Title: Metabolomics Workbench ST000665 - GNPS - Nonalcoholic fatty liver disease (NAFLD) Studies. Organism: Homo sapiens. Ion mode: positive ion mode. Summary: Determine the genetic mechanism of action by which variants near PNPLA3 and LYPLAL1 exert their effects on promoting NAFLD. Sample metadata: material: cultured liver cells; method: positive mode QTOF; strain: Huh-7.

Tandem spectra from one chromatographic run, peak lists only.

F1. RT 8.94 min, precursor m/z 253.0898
59.0633	47
88.9369	3
114.9535	3
116.9683	74
134.9788	6
152.9893	3
195.0363	100
253.0896	10

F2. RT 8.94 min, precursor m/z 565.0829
116.9680	3
195.0352	26
268.9471	4
310.9956	5
329.0074	12
353.0437	3
371.0540	100
565.0812	8

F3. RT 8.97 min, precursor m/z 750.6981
100.1123	7
264.2680	17
265.2714	10
603.6251	2
615.6244	8
632.6304	17
633.6360	100
650.6412	5
651.6461	30
750.6885	12

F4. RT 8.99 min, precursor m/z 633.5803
252.2695	10
253.2716	7
264.2690	100
265.2725	70
282.2801	16
283.2828	14
369.3978	3
603.6267	7
615.6265	36

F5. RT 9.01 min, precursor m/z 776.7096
55.0568	1
83.0863	1
100.1134	22
184.0736	8
186.0744	1
264.2695	1
265.2703	1
290.2785	1
291.2778	1
292.3024	1
293.2982	1
321.2068	1
378.2738	1
550.5711	1
581.6309	1
582.5792	2
582.6160	2
591.5353	4
632.6470	1
635.6277	2
641.6188	1
641.6452	1
658.6484	4
659.6501	21
677.6498	4
677.6745	2
677.7009	1
715.5649	1
716.4637	2
716.5367	2
716.5649	2
716.6035	1
759.5952	1
774.1949	1
774.2361	1
776.7057	100

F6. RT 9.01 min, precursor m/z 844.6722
116.9684	6
184.0727	40
185.0762	4
195.0357	100
632.6282	4
786.5978	4
826.7209	2

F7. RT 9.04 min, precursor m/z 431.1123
116.9683	18
134.9779	3
195.0358	77
237.0834	100
431.1116	8

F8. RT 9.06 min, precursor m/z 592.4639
100.1151	3
116.9673	8
134.9775	2
152.9882	3
195.0367	100
196.0365	2
328.3517	5
398.4312	36
575.3447	3
575.5707	11
575.5892	6
592.4655	14

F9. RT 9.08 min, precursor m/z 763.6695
59.0627	9
184.0742	6
278.2845	18
296.2982	2
616.6390	2
628.6371	8
646.6498	87
658.6438	2
664.6594	27
763.6649	100

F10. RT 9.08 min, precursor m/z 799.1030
217.0182	62
393.0356	3
411.0466	100
587.0648	4
605.0754	31
799.1026	19

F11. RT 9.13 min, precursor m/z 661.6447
346.3372	7
360.3518	9
626.6076	100
644.6083	2

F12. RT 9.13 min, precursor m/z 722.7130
59.0629	13
121.1014	1
133.1002	1
135.1134	1
149.1314	2
161.1331	1
163.1495	1
175.1485	1
177.1635	1
189.1601	1
191.1781	1
203.1776	1
215.1763	1
217.1952	1
231.2101	1
245.1866	2
273.2185	1
285.2581	1
339.2896	1
341.2823	1
367.3069	1
395.3139	1
405.3464	1
423.3557	28
425.3783	1
522.5316	1
603.5307	4
607.5587	1
646.6464	5
664.6625	2
687.6138	6
704.6860	2
705.4924	2
705.5766	1
705.6204	3
722.7078	100

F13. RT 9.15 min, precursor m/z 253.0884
59.0633	44
88.9369	3
114.9535	3
116.9687	78
134.9793	7
152.9893	2
195.0372	100
253.0908	10

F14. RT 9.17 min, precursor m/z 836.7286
184.0743	1
253.2180	1
313.2730	1
339.2898	1
519.4415	1
521.4579	3
523.4733	1
537.4507	17
545.4581	1
547.4768	1
549.4897	15
551.5020	1
563.4665	14
565.4805	10
575.5049	3
577.5170	16
578.5110	1
591.4954	10
603.5357	2
619.5132	1
651.5279	1
653.5409	1
653.6002	2
716.4634	1
751.6503	1
777.5330	1
777.5960	3
783.6998	1
801.7010	4
818.7323	1
819.7034	4
836.7271	100

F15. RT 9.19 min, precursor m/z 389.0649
116.9686	30
134.9788	5
152.9890	2
195.0364	100
371.0544	20
389.0669	6

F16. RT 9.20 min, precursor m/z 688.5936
195.0365	3
237.0835	7
389.3681	2
452.5183	100
653.6160	7
688.6011	25

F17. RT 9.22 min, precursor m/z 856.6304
59.0640	6
184.0736	36
195.0402	5
355.4099	6
466.4894	4
495.3863	4
495.4214	4
547.4864	6
559.4459	6
573.4654	8
579.5338	5
680.6088	9
713.6295	4
715.6594	15
761.5020	100
773.5365	73
791.5118	11
791.5529	76
796.5714	12
797.5294	4
798.6179	4
803.5992	6
808.9773	4
821.5800	20
821.6113	18
821.6526	5
839.6105	21

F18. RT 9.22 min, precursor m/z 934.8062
59.0622	1
339.2841	3
575.5027	1
576.5002	2
577.5175	4
579.5372	1
589.4683	1
602.5289	3
603.5317	6
604.5425	2
605.5354	2
615.4931	1
617.5107	7
625.5038	1
633.5245	3
635.5027	2
635.5319	1
635.5721	1
643.5381	5
663.4862	1
680.6040	2
717.6391	1
733.5970	2
740.6097	1
810.5947	2
827.6800	2
852.6644	1
872.5649	1
881.7468	1
881.7943	1
899.7651	8
899.7970	2
917.7295	2
917.7903	7
931.8355	1
934.8004	100

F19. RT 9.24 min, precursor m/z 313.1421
59.0600	2
91.0556	100
119.0865	9
121.0257	4
149.0236	97
205.0870	32
238.1547	5
239.0714	3
269.0381	3
295.0748	7
295.0959	7
295.1619	5
296.1884	6
296.2309	7
313.1428	29

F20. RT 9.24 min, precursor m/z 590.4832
116.9706	5
195.0355	39
237.0833	100
354.4098	37
590.4872	28

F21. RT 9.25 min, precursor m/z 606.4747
59.0630	3
116.9679	6
195.0362	72
217.0183	9
218.0219	7
282.3215	2
411.0475	5
412.0460	6
412.0627	2
412.4533	40
553.5734	7
571.5797	19
571.6307	2
588.6132	4
589.5891	100
606.4694	10

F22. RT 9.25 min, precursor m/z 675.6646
281.2852	3
360.3512	41
638.5762	5
640.6235	100
641.6903	7
641.7179	3
641.9207	3
642.0702	6
642.2847	12
642.4821	9
642.6699	7
642.8846	2
658.6354	6
675.6606	8

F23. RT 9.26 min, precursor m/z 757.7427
55.0569	1
83.0870	3
100.1135	48
337.2413	3
338.2436	2
697.5865	7
757.7408	100

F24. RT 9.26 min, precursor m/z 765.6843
59.0631	9
107.9661	3
343.2552	2
580.5383	8
660.6622	6
678.6857	2
680.6161	100
683.6274	9
703.5984	7
748.7245	2
765.6826	89

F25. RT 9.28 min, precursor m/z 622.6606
59.0623	13
195.0335	2
282.3144	1
284.3044	1
354.4048	3
371.0488	2
564.6050	37
604.5918	1
604.6047	1
604.6426	2
605.5766	2
605.6174	2
613.8743	1
622.6545	100

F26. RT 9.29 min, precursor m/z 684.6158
203.1032	1
239.2364	1
255.2143	1
283.2483	1
311.2438	1
341.0160	1
354.4115	1
367.3340	6
370.3629	1
371.3553	1
383.3154	13
384.3368	3
385.3468	5
411.3438	14
439.3818	1
467.4100	2
473.3982	1
495.2788	2
495.4327	1
551.5029	4
579.5302	12
649.5742	1
649.6119	2
666.6166	2
667.5482	2
667.5887	6
680.6184	15
684.6230	100

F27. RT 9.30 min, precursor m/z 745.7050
88.0769	27
195.0344	2
354.4082	4
355.4109	3
550.6282	12
551.6282	68
604.5290	7
745.7028	100

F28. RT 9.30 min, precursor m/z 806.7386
100.1136	9
184.0725	13
195.0337	2
313.2776	3
339.2857	2
343.2569	21
422.3265	14
443.0460	2
493.3943	3
506.4559	10
507.4583	9
507.4716	11
521.4449	7
534.4896	9
535.4885	10
549.4931	5
550.6420	2
551.6321	6
561.4527	2
575.5150	3
623.4941	16
680.6128	3
688.6817	4
689.6962	3
695.3013	2
702.6031	96
702.6857	3
707.6939	2
728.6179	2
746.5250	3
746.6139	9
747.5037	18
771.6495	7
771.6867	11
789.7107	24
806.7285	100

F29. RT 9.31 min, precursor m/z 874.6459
195.0370	5
217.0177	50
575.4730	3
603.5273	2
680.6180	100
857.7253	2
874.6471	97

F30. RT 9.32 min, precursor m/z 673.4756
355.4170	2
358.3388	14
478.5102	3
478.5266	4
479.5385	10
564.6075	11
638.6167	100
656.6234	2

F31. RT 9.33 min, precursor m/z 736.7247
59.0627	13
179.0003	2
194.9959	1
265.2505	1
292.3017	2
339.2947	2
369.3508	1
397.3613	2
409.3481	2
423.3780	2
431.2803	4
437.3586	25
439.3702	2
449.2903	1
463.3593	2
463.3809	2
465.3914	16
467.4003	3
491.4041	9
493.4258	14
519.4399	11
521.4553	10
547.4801	4
549.4854	7
575.5094	2
603.5272	12
637.6673	6
660.6679	5
678.6793	3
701.5544	3
701.5784	5
701.6165	4
718.7068	1
719.5745	5
719.6148	3
736.7238	100

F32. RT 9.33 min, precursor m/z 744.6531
195.0367	4
354.4083	9
550.6256	100
603.5309	13
744.6503	20

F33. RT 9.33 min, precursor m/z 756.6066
100.1133	4
184.0712	2
337.2391	17
338.2573	1
355.2487	3
372.3599	2
383.3278	2
397.2938	3
416.3152	1
478.5340	1
550.6201	3
564.6005	1
615.5364	4
696.5835	27
696.6249	1
698.5537	1
714.5913	1
738.7070	2
739.5761	1
739.6548	1
756.6040	100

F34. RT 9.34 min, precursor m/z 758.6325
55.0591	3
83.0870	4
100.1132	75
101.1158	13
116.9668	7
134.9788	2
184.0730	59
195.0366	100
337.2433	4
354.4110	4
371.0527	8
564.6052	63
565.0878	2
617.5450	3
696.5969	2
698.5860	4
700.6603	2
723.6595	2
740.7178	3

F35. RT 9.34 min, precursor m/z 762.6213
184.0737	19
185.0771	2
343.2592	2
463.3792	4
465.3947	5
491.4088	11
493.4233	3
519.4412	8
547.4702	7
575.5058	3
577.5259	2
663.6708	3
680.6189	100
702.6023	4

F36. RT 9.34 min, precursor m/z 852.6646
116.9681	5
195.0363	100
535.4725	5
549.4824	2
551.5104	2
561.4836	2
563.5052	7
577.5140	4
680.6162	2
817.7369	3
835.7420	3
852.6693	51

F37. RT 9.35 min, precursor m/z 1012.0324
354.4087	100
603.5353	4
1012.0424	13

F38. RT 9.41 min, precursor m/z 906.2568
59.0628	1
147.0668	1
207.0337	1
221.0847	3
266.9992	1
281.0515	4
295.1043	1
341.0189	5
355.0695	13
359.0267	1
400.9864	1
415.0364	1
429.0869	18
489.0519	1
503.1089	2
552.6062	1
577.1262	1
589.5118	1
603.5405	1
651.1524	1
870.7698	1
889.2256	1
903.3652	1
906.2574	100

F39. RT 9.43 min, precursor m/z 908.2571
59.0630	1
207.0322	1
221.0857	2
222.0856	1
281.0495	2
282.0524	1
283.0505	1
295.1061	1
341.0171	2
342.0155	1
343.0136	1
355.0699	5
356.0695	2
357.0677	4
400.9844	1
429.0872	7
430.0881	4
431.0862	6
505.0992	1
575.5060	1
577.5191	3
589.5140	1
591.4974	1
601.5198	1
617.5103	1
680.6288	1
714.6578	1
857.7574	1
891.2280	1
905.3494	1
908.2529	100

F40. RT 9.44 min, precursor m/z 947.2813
59.0623	6
100.1124	1
354.4081	1
354.4224	1
601.5060	1
603.5160	1
604.5491	1
613.5107	1
753.5988	1
753.6360	3
862.5884	1
883.7656	1
947.2812	100
